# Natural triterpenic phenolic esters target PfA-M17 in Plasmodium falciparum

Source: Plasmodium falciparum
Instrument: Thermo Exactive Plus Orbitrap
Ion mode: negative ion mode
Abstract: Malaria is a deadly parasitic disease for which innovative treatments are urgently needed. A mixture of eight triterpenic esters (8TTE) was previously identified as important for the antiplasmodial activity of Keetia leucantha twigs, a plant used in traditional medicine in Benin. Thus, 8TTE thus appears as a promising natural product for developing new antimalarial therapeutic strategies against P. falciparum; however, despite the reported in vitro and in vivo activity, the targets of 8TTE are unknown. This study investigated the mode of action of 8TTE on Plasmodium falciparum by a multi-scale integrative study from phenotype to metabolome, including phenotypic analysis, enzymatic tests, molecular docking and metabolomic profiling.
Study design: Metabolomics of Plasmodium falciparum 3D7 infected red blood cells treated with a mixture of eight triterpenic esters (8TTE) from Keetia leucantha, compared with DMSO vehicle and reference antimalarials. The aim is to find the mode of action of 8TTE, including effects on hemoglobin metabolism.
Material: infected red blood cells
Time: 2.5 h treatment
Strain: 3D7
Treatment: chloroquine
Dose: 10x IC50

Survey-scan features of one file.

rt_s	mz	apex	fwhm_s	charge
1078	458.310	4.0e5	4	-
1078	555.471	3.5e5	7	-
1078	488.284	3.2e5	6	-
1078	541.347	2.5e6	7	1
1078	282.170	1.3e6	7	-
1078	485.357	1.2e6	4	1
1078	522.352	8.6e5	6	-
1078	569.450	3.7e5	10	-
1078	488.320	3.6e5	4	-
1078	515.331	3.6e5	7	-
1079	317.206	3.4e6	6	1
1079	553.456	2.8e6	6	1
1079	255.122	2.0e6	5	1
1079	501.316	6.2e5	6	1
1079	500.332	4.8e5	6	1
1079	624.565	4.2e5	10	1
1080	485.284	2.6e6	6	1
1080	257.186	1.9e6	8	1
1080	508.409	1.3e6	7	1
1080	498.433	1.1e6	10	-
1080	466.326	1.1e6	4	1
1080	318.190	9.1e5	7	-
1080	515.294	7.3e5	8	1
1080	511.372	6.9e5	4	1
1080	471.341	2.7e6	4	1
1080	328.211	2.5e6	6	1
1080	511.336	1.9e6	4	1
1080	447.295	4.4e5	5	-
1080	524.404	3.5e5	8	-
1081	356.242	8.5e5	6	1
1081	489.316	5.0e5	9	1
1081	453.367	4.5e5	8	1
1081	582.445	4.1e5	21	1
1081	523.372	3.4e5	6	-
1081	399.321	1.4e6	9	1
1081	542.378	1.2e6	7	1
1081	264.136	5.1e5	6	-
1081	492.415	4.2e5	7	1
1081	275.185	3.7e5	6	-
1082	388.268	3.6e5	6	-
1082	452.311	4.6e5	6	-
1082	368.242	4.4e5	6	-
1082	555.325	3.6e5	5	-
1083	258.169	2.8e6	6	1
1083	565.455	2.3e6	6	1
1083	387.284	7.7e5	7	-
1083	584.498	2.4e6	6	1
1083	299.232	1.2e6	6	1
1083	301.175	4.3e5	6	-
1083	331.222	3.8e5	28	-
1083	288.189	3.1e5	7	-
1084	411.321	4.5e5	7	1
1084	335.209	4.1e5	5	-
1084	469.362	4.1e5	8	1
1084	298.273	3.6e5	4	-
1085	253.191	1.7e6	6	1
1085	457.326	1.0e6	12	1
1086	507.341	2.4e6	6	1
1086	566.450	5.0e5	8	1
1086	636.492	4.0e5	9	1
1086	450.296	2.5e6	6	1
1086	539.331	9.2e5	7	1
1087	300.180	2.4e6	6	1
1087	480.342	8.3e5	4	1
1087	459.305	7.1e5	9	1
1087	465.294	6.2e5	4	1
1087	585.409	5.8e5	4	1
1087	512.440	3.4e5	16	1
1087	506.309	3.3e5	3	-
1087	473.321	2.7e6	13	1
1087	525.352	2.4e6	7	1
1087	469.289	2.0e6	7	1
1087	499.300	1.9e6	8	1
1087	540.363	1.7e6	7	1
1087	287.196	1.7e6	6	1
1087	424.089	1.4e6	8	1
1087	308.146	1.4e6	7	1
1087	332.168	1.3e6	7	-
1087	328.175	9.9e5	7	-
1087	261.169	7.2e5	7	1
1087	454.325	6.3e5	7	1
1087	262.120	5.3e5	6	-
1087	510.352	3.7e5	8	1
1087	527.331	3.7e5	7	-
1087	498.352	3.6e5	11	-
1087	454.312	3.3e5	5	-
1088	511.409	3.6e6	6	1
1088	472.289	5.9e5	4	1
1088	497.321	5.9e5	8	-
1088	400.232	5.8e5	11	1
1088	413.358	5.7e5	5	-
1088	288.161	3.3e5	6	-
1088	436.217	3.3e5	13	-
1088	523.336	2.2e6	5	1
1088	443.311	1.5e6	6	1
1088	553.347	5.3e5	6	1
1089	471.305	3.1e6	6	1
1089	256.227	7.0e5	6	1
1089	524.368	6.1e5	28	1
1089	556.357	5.3e5	13	-
1089	482.357	4.7e5	13	1
1089	439.280	3.5e5	9	-
1090	529.347	3.7e6	6	1
1090	317.206	2.8e6	7	1
1090	484.337	1.7e6	7	1
1090	470.321	1.4e6	8	1
1090	284.251	1.3e6	8	-
1090	310.164	1.2e6	6	1
1090	543.362	7.8e5	12	1
1090	537.352	6.0e5	10	1
1090	285.257	5.2e5	5	-
1090	331.171	5.2e5	8	-
1090	441.295	5.1e5	20	1
1090	526.347	4.4e5	8	1
1090	481.289	3.8e5	5	-
1090	554.378	3.1e5	14	-
1090	434.300	2.2e6	6	1
1090	483.305	6.5e5	16	1
1090	362.217	6.3e5	6	1
1091	399.357	1.7e6	6	1
1091	282.243	1.0e6	6	1
1091	538.347	3.8e5	6	1
1091	303.191	8.2e5	8	1
1091	509.430	3.6e5	5	-
1092	284.186	2.3e6	12	1
1092	495.342	1.7e6	12	1
1092	576.399	3.7e5	7	-
1092	255.170	1.7e6	7	1
1092	538.383	5.5e5	10	-
1092	346.185	5.2e5	7	-
1092	525.425	4.8e5	8	1
1092	409.269	4.1e5	6	-
1092	517.274	3.7e5	3	-
1092	517.310	3.6e5	3	-
1092	531.290	3.5e5	3	-
1093	383.290	9.4e5	11	1
1094	483.342	1.1e6	5	1
1094	487.336	4.6e5	7	-
1094	302.232	4.0e5	6	-
1094	303.199	1.1e6	10	-
1094	455.347	9.9e5	4	1
1094	356.279	8.9e5	4	1
1094	555.326	7.9e5	3	1
1094	384.274	5.5e5	4	-
1094	540.399	5.1e5	7	1
1095	441.331	3.5e6	6	1
1095	451.316	1.3e6	9	1
1095	274.165	1.1e6	17	-
1095	370.258	7.5e5	11	1
1095	527.440	7.0e5	7	1
1095	539.368	4.9e5	8	-
1095	499.446	1.0e6	6	1
1095	593.378	9.2e5	4	1
1095	513.352	6.9e5	23	-
1095	315.191	3.4e5	7	-
1095	324.253	3.4e5	8	-
1095	388.269	3.2e5	10	-
1096	304.175	3.7e6	6	1
1096	352.248	3.3e6	7	1
1096	252.196	5.7e5	5	-
1096	512.368	5.4e5	12	1
1096	529.420	5.3e5	7	1
1096	340.247	3.5e5	5	-
1096	353.279	2.8e6	6	1
1096	439.316	1.4e6	11	-
1096	468.342	1.3e6	9	1
1096	369.274	1.2e6	6	1
1096	328.284	1.2e6	5	1
1096	497.357	1.1e6	17	-
1096	367.295	9.8e5	5	1
1096	283.154	8.3e5	9	-
1096	412.269	6.9e5	4	1
1096	298.237	4.6e5	6	-
1097	421.305	2.7e6	6	1
1097	453.441	1.4e6	6	1
1097	301.211	1.4e6	17	1
1097	286.237	1.3e6	8	1
1097	284.149	1.2e6	8	1
1097	425.337	7.5e5	8	1
1097	327.264	5.5e5	7	-
1097	481.399	4.7e5	6	1
1097	340.284	4.5e5	6	-
1097	338.232	3.9e5	6	-
1097	271.246	3.5e5	19	-
1097	285.225	3.5e5	7	-
1097	526.420	8.9e5	4	1
1098	468.306	3.0e6	5	1
1098	506.357	5.9e5	7	1
1098	315.264	3.9e5	5	-
1098	314.268	3.7e5	7	-
1098	440.319	3.6e5	10	-
1098	292.118	3.3e5	4	-
1099	452.311	1.3e6	5	1
1099	536.368	1.2e6	6	1
1099	279.206	8.7e5	7	1
1099	383.253	8.3e5	5	1
1099	270.163	7.5e5	2	-
1099	285.180	6.7e5	11	-
1099	267.123	4.9e5	4	-
1099	436.316	4.6e5	7	-
1099	342.300	4.3e5	7	-
1099	313.176	3.4e5	5	-
1099	260.149	9.6e5	15	-
1099	293.186	5.9e5	5	-
1099	426.284	3.3e5	5	-
1100	520.373	3.8e5	5	-
1100	251.175	2.4e6	5	1
1100	428.311	1.5e6	13	1
1100	354.263	8.3e5	7	1
1100	481.362	6.3e5	6	1
1100	493.326	5.3e5	18	-
1100	262.180	3.4e5	6	-
1101	299.196	6.1e5	11	-
1101	329.207	6.0e5	12	1
1101	276.180	3.1e5	5	-
1102	296.221	1.4e6	5	1
1102	438.284	9.5e5	4	1
1102	475.352	7.1e5	5	1
1102	509.321	6.9e5	5	1
1102	556.357	5.5e5	6	1
1103	298.165	1.9e6	3	1
1103	454.279	1.6e6	4	1
1103	481.326	1.2e6	8	1
1103	385.305	9.0e5	10	1
1103	368.315	4.6e5	7	1
1103	261.196	3.9e5	7	-
1103	475.277	3.7e5	6	-
1103	474.305	3.5e5	7	-
1103	482.310	3.3e5	5	-
1103	440.300	3.3e5	6	-
1104	523.336	2.1e6	4	1
1104	311.196	1.9e6	6	1
1104	456.295	1.5e6	5	1
1104	526.336	1.1e6	4	1
1104	491.347	1.0e6	5	1
1104	411.321	6.1e5	7	1
1104	326.213	4.7e5	6	-
1104	612.420	4.3e5	8	-
1104	459.294	4.2e5	3	-
1104	470.310	3.9e5	6	-
1104	628.414	3.7e5	5	-
1104	597.374	3.5e5	4	-
1104	484.326	3.2e5	4	-
1104	610.404	3.2e5	6	-
1104	528.352	3.4e6	4	1
1104	595.394	1.2e6	5	1
1104	298.190	6.8e5	4	-
1104	599.425	5.8e5	4	1
1104	458.310	3.5e5	6	-
1105	525.352	3.8e6	6	1
1105	529.383	5.0e5	6	1
1105	472.326	4.8e5	4	-
1105	334.177	4.8e5	7	-
1105	404.225	3.1e5	5	-
1106	541.383	1.1e6	6	1
1106	553.383	5.9e5	6	1
1106	528.371	3.7e5	7	-
1106	269.087	3.1e5	19	-
1106	266.138	1.8e6	5	1
1106	598.440	8.8e5	5	1
1106	567.399	5.2e5	6	1
1106	332.221	4.7e5	5	-
1106	596.425	4.0e5	7	1
1106	571.357	3.6e5	8	-
1107	708.550	3.2e5	5	1
1108	367.295	1.7e6	6	1
1108	397.305	1.5e6	9	1
1108	469.362	1.0e6	16	-
1108	365.243	7.2e5	6	1
1108	294.242	6.5e5	8	-
1108	601.404	5.1e5	5	1
1108	360.291	4.3e5	5	-
1108	470.394	3.8e5	12	-
1109	318.190	4.0e5	6	-
1109	636.492	3.8e5	14	-
1109	485.321	6.1e5	6	1
1110	344.242	2.2e6	6	1
1110	401.336	1.2e6	13	1
1110	285.180	6.4e5	7	-
1110	283.237	6.4e5	7	1
1110	356.206	3.2e6	6	1
1110	457.399	1.2e6	8	1
1110	337.285	7.5e5	7	1
1111	581.414	1.5e6	6	1
1111	526.419	6.2e5	4	1
1111	297.169	4.5e5	7	-
1111	439.352	3.7e5	8	-
1111	542.415	3.5e5	6	-
1112	510.388	2.0e6	7	1
1112	492.331	1.2e6	8	1
1112	471.342	1.0e6	7	1
1112	551.368	9.1e5	4	1
1112	545.378	8.3e5	13	1
1112	510.342	4.2e5	9	-
1112	498.342	3.6e5	6	-
1112	401.300	3.6e5	10	-
1112	551.404	3.5e5	7	-
1112	512.404	3.4e5	12	-
1112	512.357	3.2e5	6	-
1112	528.399	3.2e5	6	-
1112	482.346	3.1e5	4	-
1112	511.372	2.2e6	5	1
1112	572.409	9.7e5	4	-
1112	493.363	5.2e5	7	1
1113	573.405	3.8e6	4	1
1113	567.471	2.2e6	6	1
1113	539.368	1.8e6	6	1
1113	565.419	1.6e6	4	1
1113	318.182	1.3e6	6	1
1113	304.192	7.5e5	5	-
1113	583.466	7.2e5	6	1
1113	253.167	5.3e5	5	-
1113	331.237	4.5e5	6	1
1113	535.373	3.7e5	6	-
1113	442.315	4.9e5	6	1
1113	371.261	4.2e5	6	-
1114	523.373	3.8e6	4	1
1114	485.357	5.7e5	6	1
1114	537.388	4.0e5	5	-
1114	266.175	3.4e6	7	1
1114	429.331	3.4e5	11	-
1116	409.342	6.2e5	7	1
1117	369.310	1.6e6	8	1
1117	362.217	1.3e6	13	1
1117	294.206	1.3e6	6	1
1117	299.148	5.2e5	7	-
1117	512.368	4.4e5	19	-
1117	479.347	4.1e5	6	-
1117	389.243	3.6e5	6	-
1117	559.394	3.2e5	10	-
1117	329.243	3.9e6	6	1
1117	284.149	2.8e6	4	1
1117	529.347	1.6e6	6	1
1117	269.186	1.4e6	6	1
1117	526.336	4.9e5	5	-
1117	512.320	4.5e5	4	-
1117	587.461	3.9e5	5	-
1117	596.461	3.9e5	10	-
1117	601.477	3.4e5	6	-
1117	352.188	3.3e5	7	-
1117	338.173	3.2e5	6	-
1118	330.191	3.8e6	6	1
1118	312.216	3.3e6	11	1
1118	267.159	1.3e6	8	1
1118	299.196	8.7e5	8	-
1118	327.264	5.6e5	6	-
1118	269.222	4.8e5	4	-
1118	292.154	4.8e5	6	-
1118	455.347	4.7e5	20	-
1118	422.289	3.8e5	3	-
1118	250.144	3.6e5	13	-
1118	267.170	3.5e5	11	-
1118	284.186	3.6e6	10	-
1118	346.275	2.6e6	8	1
1118	264.159	1.1e6	5	-
1118	305.186	8.8e5	6	-
1118	345.279	6.4e5	7	-
1118	340.248	3.5e5	14	-
1119	497.430	1.5e6	4	1
1119	413.300	9.8e5	6	1
1119	338.269	8.0e5	5	-
1119	251.175	5.3e5	7	-
1119	354.300	4.3e5	8	-
1119	456.295	1.4e6	4	1
1119	279.159	5.3e5	4	-
1119	285.169	3.9e5	6	-
1119	567.435	3.5e5	6	-
1120	346.239	1.7e6	4	1
1120	328.175	1.7e6	10	1
1120	294.217	1.4e6	4	1
1120	390.284	1.3e6	4	1
1120	291.170	1.2e6	4	-
1120	497.394	9.7e5	4	1
1120	589.477	9.6e5	3	1
1120	382.306	9.2e5	4	1
1120	434.310	7.3e5	3	-
1120	374.253	6.4e5	11	-
1120	331.222	6.1e5	19	-
1120	501.352	5.9e5	9	-
1120	474.305	4.7e5	4	-
1120	619.451	3.8e5	3	-
1120	402.248	3.5e5	7	-
1121	474.353	2.1e6	4	1
1121	282.147	2.0e6	5	1
1121	252.159	2.0e6	15	1
1121	292.175	1.5e6	6	-
1121	475.337	8.1e5	6	1
1121	547.430	6.0e5	4	-
1121	545.451	6.0e5	6	-
1121	406.279	4.4e5	4	-
1121	461.358	3.5e5	4	-
1121	489.352	1.9e6	5	1
1121	527.368	1.5e6	9	1
1121	515.368	9.1e5	5	1
1121	453.331	5.1e5	21	-
1121	493.347	3.5e5	3	-
1121	501.333	3.2e5	3	-
1121	271.154	3.1e5	16	-
1122	470.321	2.3e6	4	1
1122	523.373	1.9e6	5	1
